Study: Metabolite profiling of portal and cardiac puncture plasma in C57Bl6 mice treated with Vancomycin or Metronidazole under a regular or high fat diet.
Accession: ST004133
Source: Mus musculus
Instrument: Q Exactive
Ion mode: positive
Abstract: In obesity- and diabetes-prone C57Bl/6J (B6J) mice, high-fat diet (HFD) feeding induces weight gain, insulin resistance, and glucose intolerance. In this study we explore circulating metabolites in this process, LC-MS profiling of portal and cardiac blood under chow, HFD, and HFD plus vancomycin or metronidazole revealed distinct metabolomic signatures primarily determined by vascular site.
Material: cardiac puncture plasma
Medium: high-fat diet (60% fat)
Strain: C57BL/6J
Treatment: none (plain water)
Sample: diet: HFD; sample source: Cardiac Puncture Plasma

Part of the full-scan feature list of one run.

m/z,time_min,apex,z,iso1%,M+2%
572.326,7.96,2.1e5,1,37,-
91.058,7.96,1.3e6,1,13,-
313.033,7.96,7.4e5,1,9,-
504.339,7.96,1.9e6,1,29,4
245.047,7.96,7.2e5,-,-,-
468.305,7.97,2.2e6,1,24,4
348.068,7.97,1.7e6,1,10,2
104.106,7.97,1.1e6,-,-,-
490.287,7.97,1.1e6,-,-,-
615.367,7.97,5.2e5,1,32,-
370.049,7.97,2.6e5,-,-,-
786.593,7.97,2.0e5,1,54,26
534.313,7.97,4.5e5,-,-,-
601.316,7.98,2.4e5,1,26,-
506.261,7.98,8.4e5,1,23,6
512.332,7.98,7.7e5,1,27,-
550.287,7.98,3.9e5,1,27,11
491.291,7.98,2.6e5,1,12,-
202.117,7.99,1.2e6,-,-,-
132.065,7.99,5.7e5,-,-,-
75.099,7.99,5.0e5,-,-,-
156.016,7.99,3.3e5,-,-,-
140.042,7.99,2.2e5,-,-,-
104.106,7.99,1.0e6,-,-,-
118.060,7.99,7.5e5,1,4,-
131.117,7.99,3.2e5,1,10,-
474.288,7.99,2.5e5,2,52,-
355.279,8.00,7.4e5,1,21,-
143.153,8.00,3.5e5,-,-,-
487.296,8.01,3.5e5,2,41,-
132.065,8.01,2.7e6,-,-,-
114.091,8.02,5.9e5,-,-,-
106.086,8.02,3.5e5,1,6,-
304.173,8.02,4.7e5,-,-,-
114.091,8.03,5.6e5,1,8,-
217.103,8.03,1.9e5,-,-,-
143.117,8.04,1.1e6,-,-,-
76.039,8.04,4.2e5,-,-,-
126.091,8.04,6.5e5,1,8,-
130.085,8.04,5.8e5,-,-,-
334.257,8.04,3.6e5,1,20,-
139.122,8.04,2.5e5,-,-,-
563.798,8.04,2.2e5,2,61,-
270.108,8.04,1.8e5,1,17,-
173.200,8.04,2.4e5,-,-,-
76.039,8.05,1.9e6,-,-,-
254.134,8.05,2.6e5,-,-,-
133.068,8.06,2.2e5,-,-,-
204.675,8.06,1.9e5,2,21,-
167.633,8.06,1.7e5,-,-,-
562.323,8.07,2.8e5,-,-,-
354.137,8.07,1.9e5,1,17,-
154.047,8.07,1.8e5,-,-,-
171.016,8.08,1.2e6,1,5,8
192.998,8.08,1.2e6,1,5,8
120.002,8.08,1.2e6,1,4,-
391.120,8.08,3.4e5,1,17,-
135.976,8.08,3.0e5,-,-,-
116.034,8.08,2.4e5,-,-,-
274.037,8.08,2.3e5,-,-,-
177.024,8.09,1.8e6,1,5,-
518.319,8.09,1.1e6,1,30,-
87.055,8.09,4.2e5,-,-,-
542.319,8.09,4.1e5,1,31,-
208.971,8.09,4.0e5,-,-,-
331.057,8.09,2.9e5,-,-,-
213.037,8.09,2.0e5,-,-,-
152.067,8.09,4.5e5,-,-,-
546.350,8.09,3.8e5,1,32,-
625.332,8.09,3.2e5,2,68,-
174.049,8.09,2.7e5,-,-,-
427.300,8.09,2.7e5,1,15,-
636.322,8.09,2.3e5,2,75,-
647.313,8.10,3.8e5,2,62,-
346.007,8.10,2.6e5,-,-,-
134.044,8.10,2.5e5,-,-,-
658.304,8.11,1.9e5,2,58,-
76.075,8.11,1.7e6,-,-,-
496.802,8.12,2.2e5,-,-,-
345.136,8.12,7.9e5,1,14,5
173.077,8.14,3.3e5,-,-,-
152.031,8.14,2.7e5,-,-,-
167.012,8.14,1.9e5,-,-,-
496.301,8.15,4.6e5,-,-,-
77.079,8.15,3.1e5,1,8,-
84.044,8.16,1.6e6,-,-,-
185.022,8.16,1.7e5,-,-,-
509.309,8.17,2.8e5,-,-,-
248.168,8.17,1.8e5,-,-,-
375.062,8.17,2.7e5,-,-,-
171.184,8.18,5.2e5,-,-,-
272.206,8.18,2.3e5,-,-,-
316.128,8.18,2.1e5,-,-,-
207.013,8.19,1.4e6,-,-,-
203.113,8.19,7.4e5,-,-,-
337.107,8.19,7.1e5,-,-,-
302.157,8.19,4.5e5,-,-,-
526.120,8.19,2.5e5,1,22,-
127.049,8.19,2.2e5,-,-,-
193.057,8.19,1.9e5,-,-,-
187.029,8.19,2.8e6,-,-,-
488.164,8.19,1.1e6,1,32,-
543.113,8.19,2.5e5,-,-,-
695.186,8.19,2.4e5,-,-,-
218.123,8.19,1.7e5,-,-,-
154.097,8.20,3.1e5,-,-,-
186.028,8.20,3.0e5,-,-,-
222.987,8.20,2.8e5,-,-,-
128.070,8.20,2.0e5,-,-,-
101.070,8.20,2.7e6,1,3,-
148.073,8.20,2.5e6,1,5,-
167.021,8.20,2.1e6,-,-,-
116.065,8.20,3.6e5,-,-,-
293.143,8.20,1.8e5,-,-,-
171.075,8.20,1.0e6,-,-,-
359.088,8.20,8.2e5,-,-,-
244.585,8.20,7.0e5,2,27,-
102.054,8.20,3.1e5,-,-,-
192.042,8.20,1.9e5,-,-,-
290.157,8.21,2.9e6,-,-,-
186.035,8.21,2.3e6,-,-,-
168.005,8.21,6.8e5,-,-,-
170.055,8.21,6.2e5,-,-,-
161.091,8.21,5.8e5,-,-,-
129.065,8.21,2.0e5,-,-,-
188.033,8.21,1.9e5,-,-,-
315.125,8.21,1.5e6,-,-,-
247.165,8.21,1.1e6,-,-,-
132.101,8.21,9.3e5,-,-,-
124.086,8.21,1.9e5,-,-,-
160.013,8.21,1.7e5,-,-,-
203.138,8.22,7.7e5,-,-,-
219.096,8.22,4.0e5,-,-,-
103.130,8.22,2.6e5,-,-,-
133.060,8.22,2.5e5,-,-,-
70.065,8.22,2.8e6,1,6,-
527.140,8.22,5.5e5,-,-,-
291.161,8.22,3.9e5,-,-,-
183.073,8.23,1.8e5,-,-,-
231.132,8.23,1.7e5,-,-,-
104.106,8.24,1.0e6,-,-,-
269.693,8.24,1.7e5,-,-,-
240.100,8.24,5.2e5,1,17,-
239.147,8.24,2.8e5,-,-,-
138.052,8.25,5.0e5,-,-,-
160.033,8.25,2.9e5,-,-,-
506.204,8.25,1.9e5,1,26,-
518.816,8.25,3.7e5,2,51,-
512.332,8.25,1.9e5,1,29,-
172.058,8.26,6.7e5,2,23,-
217.128,8.26,4.2e5,-,-,-
180.571,8.26,2.0e5,-,-,-
534.313,8.26,2.0e5,-,-,-
398.090,8.27,6.9e5,1,23,12
220.018,8.27,5.9e5,-,-,-
382.117,8.27,5.3e5,1,19,-
276.178,8.27,3.8e5,1,18,-
413.320,8.27,1.8e5,-,-,-
222.015,8.27,2.2e5,-,-,-
186.057,8.28,1.8e5,-,-,-
106.113,8.32,4.6e5,-,-,-
207.205,8.33,6.7e5,1,8,-
243.182,8.33,9.4e5,1,15,30
106.111,8.33,9.3e5,-,-,-
148.113,8.34,2.1e5,-,-,-
90.976,8.34,2.5e5,-,-,-
147.076,8.35,1.7e6,-,-,-
199.156,8.35,3.9e5,-,-,-
365.114,8.35,1.3e6,-,-,-
132.076,8.36,1.5e6,-,-,-
366.117,8.38,2.7e5,-,-,-
540.327,8.38,1.1e6,2,52,-
136.047,8.38,7.0e5,-,-,-
144.981,8.39,5.7e5,1,7,-
385.289,8.39,4.8e5,1,15,-
357.294,8.39,3.0e5,1,21,-
379.173,8.40,9.2e5,1,25,-
276.142,8.40,6.5e5,1,15,-
133.073,8.41,2.6e6,-,-,-
90.054,8.41,1.8e6,-,-,-
288.142,8.42,2.6e5,-,-,-
102.127,8.42,2.7e6,-,-,-
163.122,8.43,5.2e5,-,-,-
265.149,8.43,2.0e5,-,-,-
184.070,8.43,1.8e5,-,-,-
176.040,8.44,7.2e5,-,-,-
307.108,8.44,4.6e5,-,-,-
202.074,8.44,3.5e5,-,-,-
678.330,8.44,9.2e5,1,23,-
438.176,8.44,4.1e5,-,-,-
161.969,8.44,3.4e5,-,-,-
141.982,8.44,3.3e5,-,-,-
432.169,8.44,3.2e5,-,-,-
152.021,8.44,2.7e5,-,-,-
286.123,8.44,2.1e5,-,-,-
612.795,8.44,1.8e5,2,39,-
334.183,8.44,1.8e5,-,-,-
192.013,8.44,1.8e5,-,-,-
72.055,8.44,1.7e5,-,-,-
547.264,8.45,1.2e6,1,22,-
143.958,8.45,7.6e5,-,-,-
234.000,8.45,6.5e5,-,-,-
347.148,8.45,3.2e5,-,-,-
188.977,8.45,3.2e5,-,-,-
235.996,8.45,2.9e5,-,-,-
275.026,8.45,2.4e5,-,-,-
581.200,8.45,2.2e5,-,-,-
524.368,8.45,2.0e5,-,-,-
114.066,8.45,9.8e5,-,-,-
525.282,8.45,4.6e5,-,-,-
264.141,8.45,4.0e5,-,-,-
375.713,8.45,3.4e5,-,-,-
145.169,8.45,2.1e5,-,-,-
112.017,8.45,1.8e5,-,-,-
139.987,8.46,6.3e5,-,-,-
87.078,8.46,2.0e5,-,-,-
140.995,8.46,9.5e5,-,-,-
145.954,8.46,4.2e5,-,-,-
140.999,8.46,3.6e5,-,-,-
301.100,8.46,3.3e5,-,-,-
155.055,8.47,2.8e5,-,-,-
205.081,8.47,2.8e5,-,-,-
102.127,8.47,2.7e6,-,-,-
180.571,8.47,4.8e5,2,33,-
172.058,8.47,3.6e5,-,-,-
196.153,8.47,1.9e5,-,-,-
125.986,8.48,3.7e5,-,-,-
142.990,8.48,3.1e5,-,-,-
132.100,8.48,2.8e5,-,-,-
518.315,8.48,2.5e5,-,-,-
190.117,8.48,2.5e5,-,-,-
163.964,8.48,2.2e5,-,-,-
126.054,8.48,2.1e5,-,-,-
360.135,8.48,2.2e6,1,20,-
123.080,8.48,2.4e5,-,-,-
163.132,8.49,7.8e5,-,-,-
135.101,8.49,2.8e5,-,-,-
140.961,8.49,1.8e5,-,-,-
409.112,8.49,1.7e5,2,71,-
257.201,8.50,6.0e5,2,31,-
491.204,8.50,3.5e5,1,29,-
105.110,8.50,2.0e5,-,-,-
189.122,8.51,7.9e5,-,-,-
385.289,8.51,2.0e5,-,-,-
583.399,8.51,1.8e5,-,-,-
226.011,8.51,7.0e5,1,9,40
292.203,8.52,6.1e5,-,-,-
198.084,8.52,1.8e6,1,7,-
562.339,8.52,1.3e6,1,21,-
146.979,8.52,3.6e5,-,-,-
245.074,8.52,3.1e5,-,-,-
214.058,8.52,2.8e5,-,-,-
220.065,8.52,2.1e5,-,-,-
111.020,8.53,4.6e5,-,-,-
131.533,8.53,4.3e5,-,-,-
132.530,8.53,2.1e5,-,-,-
292.705,8.53,2.1e5,-,-,-
562.841,8.53,7.0e5,-,-,-
146.080,8.54,6.3e5,1,7,-
241.057,8.54,3.3e5,1,12,-
257.030,8.54,2.6e5,1,13,12
136.047,8.54,9.3e5,-,-,-
181.987,8.54,2.9e5,-,-,-
130.049,8.55,2.2e5,-,-,-
153.570,8.55,1.8e5,-,-,-
153.570,8.57,9.4e5,-,-,-
144.555,8.58,2.2e5,-,-,-
118.086,8.58,8.6e5,1,8,-
154.066,8.58,2.7e5,2,21,-
288.103,8.59,3.4e5,1,22,-
343.085,8.59,1.3e6,1,17,10
327.111,8.60,9.5e5,1,17,4
194.095,8.60,1.8e5,-,-,-
272.206,8.60,2.0e5,1,19,-
104.070,8.61,3.4e5,-,-,-
198.086,8.61,2.9e5,1,9,-
216.062,8.63,9.8e5,1,6,-
104.070,8.63,2.5e6,-,-,-
221.168,8.64,1.4e6,2,27,-
255.089,8.64,2.7e5,1,13,-
262.127,8.64,4.7e5,1,11,-
245.159,8.65,2.4e5,1,11,-
584.352,8.65,1.5e6,2,52,-
82.537,8.66,3.6e5,-,-,-
102.127,8.66,2.8e6,-,-,-
112.006,8.66,8.5e5,-,-,-
253.182,8.66,3.1e5,2,37,-
74.097,8.66,1.7e5,-,-,-
256.211,8.67,5.5e5,1,14,-
94.045,8.67,1.7e6,1,3,-
111.009,8.68,1.1e6,-,-,-
223.987,8.68,7.0e5,1,20,21
291.974,8.68,4.1e5,-,-,-
261.142,8.68,3.2e5,-,-,-
155.029,8.68,2.0e5,-,-,-
284.206,8.69,3.6e5,2,27,-
94.044,8.69,2.0e6,-,-,-
241.998,8.69,1.7e6,1,25,31
129.019,8.69,1.1e6,-,-,-
205.119,8.69,4.3e5,-,-,-
123.040,8.69,3.9e5,-,-,-
268.958,8.69,2.5e5,-,-,-
114.558,8.70,5.0e5,-,-,-
85.028,8.70,3.9e5,-,-,-
94.545,8.70,3.1e5,-,-,-
193.061,8.70,3.0e5,-,-,-
152.032,8.70,3.0e5,-,-,-
177.995,8.70,2.1e5,-,-,-
355.977,8.70,2.0e5,-,-,-
244.211,8.70,2.3e6,-,-,-
103.050,8.70,2.0e5,-,-,-
293.971,8.70,1.9e5,-,-,-
152.038,8.70,1.8e6,-,-,-
82.537,8.70,5.8e5,-,-,-
146.029,8.70,5.4e5,-,-,-
82.013,8.70,3.6e5,-,-,-
95.043,8.70,3.2e5,-,-,-
94.546,8.70,1.8e5,-,-,-
112.006,8.71,1.1e6,-,-,-
276.117,8.71,5.7e5,-,-,-
245.214,8.71,2.6e5,-,-,-
239.147,8.72,3.1e5,-,-,-
562.840,8.72,2.4e5,-,-,-
232.118,8.72,2.0e5,-,-,-
145.049,8.73,6.5e5,-,-,-
144.101,8.73,2.1e5,-,-,-
205.120,8.73,1.3e6,-,-,-
226.103,8.73,9.7e5,-,-,-
85.027,8.73,7.6e5,-,-,-
293.188,8.73,1.8e5,-,-,-
282.098,8.73,1.7e5,-,-,-
100.111,8.74,2.0e5,-,-,-
330.145,8.74,2.0e5,-,-,-
130.085,8.74,1.8e5,-,-,-
167.031,8.74,1.7e5,-,-,-
129.065,8.75,5.9e5,-,-,-
365.158,8.76,2.5e5,-,-,-
85.027,8.77,2.2e5,-,-,-
248.147,8.77,5.4e5,1,14,-
272.206,8.78,3.2e5,1,13,-
262.163,8.78,1.2e6,1,13,-
606.365,8.79,1.4e6,2,62,-
166.052,8.79,2.4e6,-,-,-
84.959,8.79,4.9e5,-,-,-
132.137,8.82,2.6e5,1,7,-
102.127,8.83,2.9e6,-,-,-
280.991,8.83,1.7e5,-,-,-
257.975,8.83,2.0e5,1,20,9
221.168,8.84,3.1e5,2,28,-
90.525,8.86,2.0e5,-,-,-
168.015,8.86,6.9e5,1,8,-
193.973,8.86,5.8e5,-,-,-
110.008,8.86,5.4e5,-,-,-
584.352,8.86,3.4e5,2,72,-
84.959,8.87,2.7e6,-,-,-
90.525,8.87,3.2e5,-,-,-
214.916,8.88,3.5e5,-,-,-
129.978,8.88,4.4e5,-,-,-
102.033,8.89,9.7e5,1,10,-
152.946,8.89,7.4e5,-,-,-
255.942,8.89,6.0e5,-,-,-
99.531,8.89,4.8e5,-,-,-
171.004,8.89,4.2e5,-,-,-
100.075,8.89,2.7e5,-,-,-
144.999,8.89,1.9e5,-,-,-
300.199,8.89,1.9e5,-,-,-
273.953,8.90,5.1e5,-,-,-
128.070,8.90,2.5e5,-,-,-
122.546,8.90,6.2e5,-,-,-
345.197,8.90,4.9e5,-,-,-
160.013,8.90,2.1e5,-,-,-
640.061,8.90,1.8e5,-,-,-
628.377,8.91,1.4e6,-,-,-
323.215,8.91,7.9e5,-,-,-
200.067,8.91,6.7e5,-,-,-
165.119,8.91,3.3e5,-,-,-
90.525,8.91,2.2e5,-,-,-
163.109,8.91,2.3e6,-,-,-
125.020,8.91,2.5e5,-,-,-
248.147,8.92,1.8e6,1,16,-
185.022,8.92,1.5e6,-,-,-
111.038,8.92,1.0e6,-,-,-
232.926,8.92,3.2e5,-,-,-
240.179,8.92,2.4e5,-,-,-
628.879,8.92,8.1e5,2,54,-
176.127,8.93,2.0e5,-,-,-
296.968,8.94,3.0e5,-,-,-
239.147,8.94,2.5e5,-,-,-
170.957,8.94,2.2e5,-,-,-
118.064,8.95,2.2e5,-,-,-
100.111,8.95,2.5e5,-,-,-
220.933,8.95,1.7e5,-,-,-
196.153,8.96,1.7e5,-,-,-
141.065,8.96,1.5e6,1,9,-
118.085,8.96,1.2e6,-,-,-
243.181,8.96,9.4e5,2,32,-
102.033,8.96,5.2e5,-,-,-
176.163,8.97,1.5e6,1,11,-
162.106,8.97,7.1e5,-,-,-
84.959,8.97,1.9e6,-,-,-
